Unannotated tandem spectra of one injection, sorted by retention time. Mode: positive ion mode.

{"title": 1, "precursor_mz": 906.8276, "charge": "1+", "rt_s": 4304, "peaks": [[607.6244, 100], [606.6335, 92], [578.6148, 56], [605.6218, 53], [889.8385, 51], [579.5918, 49], [633.6548, 40], [632.6581, 32], [604.6141, 26], [577.5663, 18], [603.6736, 10], [631.7078, 9], [635.6743, 2], [551.7223, 2], [871.9686, 2], [550.6459, 2], [634.6545, 2], [608.9269, 2]]}

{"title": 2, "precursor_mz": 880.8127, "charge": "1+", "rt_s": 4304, "peaks": [[184.0705, 100], [607.5481, 94], [579.5182, 76], [606.5439, 74], [578.5140, 58], [581.5331, 56], [580.5281, 54], [95.0843, 33], [109.0997, 22], [552.4980, 21], [553.5007, 19], [605.5417, 19], [97.1000, 16], [577.5106, 14], [123.1150, 12], [265.2488, 11], [239.2332, 11], [266.2524, 10]]}

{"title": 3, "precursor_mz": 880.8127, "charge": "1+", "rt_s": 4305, "peaks": [[579.5712, 100], [607.6053, 98], [578.5963, 74], [606.5939, 74], [581.5702, 70], [580.6066, 70], [863.8517, 29], [553.5801, 25], [552.5740, 25], [605.7037, 24], [577.5747, 21], [551.6357, 8], [582.2249, 3], [635.6255, 3], [634.6505, 2], [184.0615, 2], [524.5027, 2], [608.7614, 2]]}

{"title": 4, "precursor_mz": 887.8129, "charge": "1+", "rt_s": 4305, "peaks": [[184.0704, 100], [95.0842, 23], [97.0998, 15], [109.0997, 15], [631.5569, 12], [557.5194, 11], [185.0741, 10], [123.1149, 9], [121.0994, 9], [135.1146, 8], [605.5417, 7], [111.1152, 7], [603.5276, 6], [313.2690, 6], [529.4904, 5], [149.1300, 4], [137.1306, 4], [239.2341, 4]]}

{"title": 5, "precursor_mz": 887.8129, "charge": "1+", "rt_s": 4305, "peaks": [[631.6001, 100], [603.5712, 51], [605.6010, 34], [869.9480, 24], [577.6654, 15], [557.6028, 10], [529.5884, 6], [659.5677, 5], [575.5245, 4], [313.2834, 3], [604.5337, 3], [632.6759, 3], [341.4162, 2], [870.9370, 2], [547.6011, 2], [563.4527, 1], [649.7333, 1], [602.5760, 1]]}

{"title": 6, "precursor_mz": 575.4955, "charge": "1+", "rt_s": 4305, "peaks": [[575.4938, 100], [95.0843, 91], [121.0995, 67], [135.1149, 60], [109.0998, 59], [97.0999, 44], [123.1151, 38], [149.1303, 28], [107.0841, 23], [93.0687, 23], [137.1305, 19], [111.1153, 19], [265.2490, 18], [219.2072, 14], [237.2177, 14], [163.1459, 13], [247.2391, 9], [151.1458, 9]]}

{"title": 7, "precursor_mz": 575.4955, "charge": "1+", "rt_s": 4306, "peaks": [[339.3018, 100], [265.2144, 58], [237.2365, 41], [319.2410, 33], [313.3637, 27], [501.5562, 19], [135.0672, 19], [321.3628, 18], [323.0953, 17], [247.2627, 16], [219.2570, 16], [263.2575, 15], [245.2405, 11], [239.1249, 11], [149.1226, 10], [311.3454, 10], [163.1460, 9], [293.2870, 7]]}

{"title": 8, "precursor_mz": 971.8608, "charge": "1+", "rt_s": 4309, "peaks": [[954.0160, 100], [954.9526, 94], [935.9595, 76], [953.2577, 75], [911.6487, 49], [689.7456, 45], [934.1346, 39], [913.1730, 37], [910.9532, 31], [789.7808, 31], [913.9526, 30], [714.6873, 29], [688.0248, 28], [711.2246, 24], [943.8252, 22], [819.5096, 20], [363.3591, 20], [936.8226, 20]]}

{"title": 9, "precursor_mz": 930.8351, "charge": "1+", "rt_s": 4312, "peaks": [[631.6312, 100], [603.6233, 59], [913.9424, 28], [577.6284, 6], [629.6749, 5], [605.5918, 4], [657.7683, 4], [659.6760, 3], [575.7040, 3], [632.2604, 2], [633.7144, 2], [895.9958, 2]]}

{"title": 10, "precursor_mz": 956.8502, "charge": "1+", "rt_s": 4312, "peaks": [[657.5717, 100], [603.5259, 44], [95.0844, 30], [629.5413, 27], [109.0998, 24], [265.2489, 22], [631.5569, 20], [121.0996, 19], [659.5880, 17], [135.1150, 16], [601.5099, 13], [97.1000, 13], [123.1153, 12], [575.4948, 11], [685.6025, 9], [339.2845, 9], [149.1305, 8], [111.1155, 8]]}

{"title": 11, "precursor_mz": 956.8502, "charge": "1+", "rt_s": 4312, "peaks": [[940.0150, 100], [938.0957, 51], [657.5899, 47], [629.6204, 38], [603.6819, 35], [939.0448, 31], [631.6370, 30], [685.7268, 29], [895.8219, 26], [602.8933, 25], [900.7463, 21], [464.5355, 20], [658.4047, 18], [911.3198, 18], [547.5318, 17], [921.8251, 16], [659.6482, 16], [634.7225, 13]]}

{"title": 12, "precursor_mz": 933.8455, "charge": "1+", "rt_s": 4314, "peaks": [[633.6117, 100], [634.6207, 83], [916.9084, 70], [605.5984, 66], [632.6156, 57], [606.6046, 41], [604.5914, 40], [631.6388, 19], [915.8130, 11], [660.7108, 10], [659.6355, 6], [579.5305, 6], [580.6603, 6], [898.9149, 5], [607.6100, 5], [649.6590, 5], [578.6189, 5], [603.7443, 5]]}

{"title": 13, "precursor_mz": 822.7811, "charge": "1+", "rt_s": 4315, "peaks": [[549.4365, 100], [537.6461, 25], [710.7037, 24], [523.4243, 21], [577.5399, 15], [505.4450, 13], [551.4846, 13], [744.4994, 12], [267.2043, 12], [221.1666, 11], [806.0309, 10], [632.5142, 10], [800.3655, 9], [639.7009, 9], [184.0389, 9], [670.0499, 8], [548.5376, 7], [553.1582, 6]]}

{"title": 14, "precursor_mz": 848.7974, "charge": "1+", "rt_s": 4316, "peaks": [[651.6998, 100], [831.6333, 77], [647.0962, 73], [660.9180, 54], [412.1405, 50], [821.5933, 35], [789.4464, 33], [734.6493, 25], [736.8453, 23]]}

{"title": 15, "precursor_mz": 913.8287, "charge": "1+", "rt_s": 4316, "peaks": [[184.0706, 100], [95.0842, 47], [109.0998, 38], [97.1000, 27], [121.0997, 23], [135.1149, 22], [631.5596, 21], [123.1150, 20], [111.1154, 17], [601.5493, 15], [149.1306, 14], [557.5187, 13], [555.5057, 13], [573.5119, 13], [265.2473, 11], [583.5379, 11], [629.5338, 10], [137.1311, 10]]}

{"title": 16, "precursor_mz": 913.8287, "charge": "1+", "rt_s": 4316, "peaks": [[913.8333, 100], [631.6844, 55], [629.6500, 44], [897.0372, 39], [895.9109, 35], [657.7625, 32], [603.7208, 17], [632.7544, 14], [630.5880, 13], [614.6425, 13], [627.8527, 11], [601.5269, 9], [602.6953, 9], [659.7311, 6], [878.8259, 6], [867.6398, 6], [558.4418, 6], [567.6741, 6]]}

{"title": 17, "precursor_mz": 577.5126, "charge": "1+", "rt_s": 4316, "peaks": [[577.5104, 100], [95.0844, 87], [109.0998, 56], [97.1000, 43], [121.0996, 32], [135.1150, 30], [123.1153, 29], [265.2491, 25], [111.1155, 20], [239.2335, 16], [149.1304, 16], [137.1306, 13], [247.2386, 13], [107.0842, 10], [93.0687, 9], [151.1460, 8], [165.1615, 8], [125.1309, 6]]}

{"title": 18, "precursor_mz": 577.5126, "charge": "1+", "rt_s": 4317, "peaks": [[265.1896, 100], [239.1418, 45], [313.2147, 29], [247.1787, 29], [321.2697, 24], [149.1229, 8], [135.0210, 7], [137.0567, 7], [165.0650, 6], [237.1577, 5], [151.1320, 5], [266.2692, 5], [123.1353, 4], [163.1205, 4], [221.2448, 4], [121.1070, 4], [341.3795, 3], [323.2791, 3]]}

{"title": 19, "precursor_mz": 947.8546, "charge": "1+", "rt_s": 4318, "peaks": [[929.8535, 100], [891.6276, 66], [557.5912, 45], [417.4904, 44], [911.1593, 43], [888.8273, 40], [552.7924, 35], [694.8539, 34], [664.6367, 32], [663.6388, 29], [369.4445, 25], [910.1715, 25], [615.7368, 24], [641.7591, 24], [919.1744, 24], [582.5234, 23], [691.4683, 22], [621.4323, 21]]}

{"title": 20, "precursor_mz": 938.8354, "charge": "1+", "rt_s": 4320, "peaks": [[921.8826, 100], [593.6240, 34], [592.6102, 24], [653.7313, 15], [589.6480, 14], [655.7172, 14], [591.7311, 13], [639.6452, 13], [654.6348, 11], [628.6237, 8], [627.6403, 7], [920.2300, 7], [626.6571, 6], [652.7105, 6], [681.7649, 6], [656.6486, 6], [563.7003, 5], [638.7417, 5]]}

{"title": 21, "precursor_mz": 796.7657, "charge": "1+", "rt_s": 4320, "peaks": [[184.0706, 100], [778.8307, 3], [341.2956, 3], [633.5202, 3], [729.0967, 2], [622.1083, 2], [380.6573, 2], [118.1410, 2], [745.4926, 2], [207.9519, 2], [556.1031, 2], [724.1348, 2], [446.1060, 2], [727.8464, 2], [196.1756, 2], [213.1759, 2], [366.7622, 2]]}

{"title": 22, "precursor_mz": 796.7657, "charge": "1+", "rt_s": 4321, "peaks": [[779.4081, 100], [737.3444, 79], [738.0980, 72], [602.6587, 43], [778.2056, 42], [555.5865, 34], [616.7620, 30], [772.6521, 29], [763.8679, 24], [539.3257, 23], [625.1919, 23], [783.1497, 21], [529.7121, 20], [329.8540, 19], [560.5574, 16], [656.9782, 13]]}

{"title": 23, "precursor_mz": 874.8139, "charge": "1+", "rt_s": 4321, "peaks": [[184.0706, 100], [575.4950, 19], [185.0741, 13], [601.5098, 9], [577.5104, 8], [95.0845, 5], [603.5262, 5], [186.0752, 4], [109.1000, 4], [121.0996, 4], [265.2487, 4], [135.1144, 3], [124.9987, 2], [97.0998, 2], [163.1462, 2], [149.1332, 2], [137.1311, 2], [123.1152, 2]]}

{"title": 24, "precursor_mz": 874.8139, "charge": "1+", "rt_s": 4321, "peaks": [[829.0775, 100], [684.7802, 78], [856.7981, 62], [832.2985, 51], [251.0719, 46], [368.4434, 42], [770.8571, 41], [617.5381, 24], [842.6495, 24], [537.7892, 23], [839.5590, 22], [827.7634, 18], [815.7344, 15], [239.9814, 11]]}

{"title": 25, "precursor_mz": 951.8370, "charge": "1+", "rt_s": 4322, "peaks": [[669.4265, 100], [668.6585, 82], [626.6803, 56], [641.6385, 54], [933.7446, 44], [640.6749, 41], [654.7592, 36], [892.9816, 34], [698.9879, 32], [935.5522, 30], [908.2434, 28], [891.7275, 28], [851.0687, 26], [640.0634, 26], [853.7390, 26], [713.5507, 23], [895.8281, 22], [684.3835, 22]]}

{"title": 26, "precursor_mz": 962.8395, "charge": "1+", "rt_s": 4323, "peaks": [[311.2689, 100], [679.5742, 60], [652.6216, 51], [945.9254, 48], [678.6543, 46], [680.6055, 37], [651.5957, 36], [677.6133, 35], [944.9492, 34], [681.7046, 23], [706.5396, 17], [653.5942, 16], [903.7001, 16], [682.8137, 15], [927.7744, 15], [626.6407, 14], [655.5155, 13], [617.6389, 13]]}

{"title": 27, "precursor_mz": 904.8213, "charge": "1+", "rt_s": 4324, "peaks": [[605.5419, 100], [603.5259, 60], [631.5562, 30], [577.5103, 28], [95.0844, 24], [579.5268, 18], [265.2491, 17], [109.0998, 16], [184.0708, 13], [135.1149, 12], [97.1000, 11], [123.1152, 10], [121.0997, 10], [607.5581, 10], [633.5728, 9], [341.3005, 9], [149.1305, 7], [111.1155, 7]]}

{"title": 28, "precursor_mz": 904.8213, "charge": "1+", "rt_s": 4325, "peaks": [[605.5399, 100], [603.5912, 62], [577.6253, 27], [631.5968, 25], [888.0114, 23], [579.5696, 20], [607.7120, 11], [633.6292, 7], [575.5930, 5], [549.5839, 3], [661.5872, 3], [606.4139, 2], [870.0887, 2], [551.5919, 1], [845.8374, 1], [283.1924, 1]]}

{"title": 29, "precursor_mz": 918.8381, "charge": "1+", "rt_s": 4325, "peaks": [[619.5567, 100], [605.5416, 60], [591.5255, 54], [645.5721, 47], [617.5418, 41], [95.0843, 31], [577.5103, 28], [109.0998, 25], [631.5558, 21], [265.2487, 20], [97.1000, 19], [123.1152, 15], [135.1149, 15], [603.5261, 14], [121.0995, 12], [279.2645, 10], [111.1155, 10], [633.5735, 10]]}

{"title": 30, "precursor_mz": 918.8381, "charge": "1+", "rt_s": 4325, "peaks": [[619.6978, 100], [605.6365, 76], [591.6432, 59], [617.6490, 48], [902.0190, 41], [645.6924, 40], [577.6412, 23], [631.6667, 22], [603.6216, 13], [633.6865, 12], [636.6843, 11], [635.7142, 10], [563.6558, 9], [647.6337, 6], [585.6043, 5], [586.6284, 5], [901.3854, 4], [659.7439, 3]]}

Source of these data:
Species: Homo sapiens
Instrument: LTQ Orbitrap Velos
Preparation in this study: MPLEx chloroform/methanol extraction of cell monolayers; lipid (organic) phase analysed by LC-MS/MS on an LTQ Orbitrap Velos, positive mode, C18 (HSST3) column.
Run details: treatment: pandemic H1N1 influenza virus (Cal04); extract: MPLEx chloroform/methanol, organic phase (lipids); strain: Calu-3; material: cultured lung cells, lipid extract; method: lipidomics LC-MS/MS, positive mode, C18 column, LTQ Orbitrap Velos; time: 0 h
Title: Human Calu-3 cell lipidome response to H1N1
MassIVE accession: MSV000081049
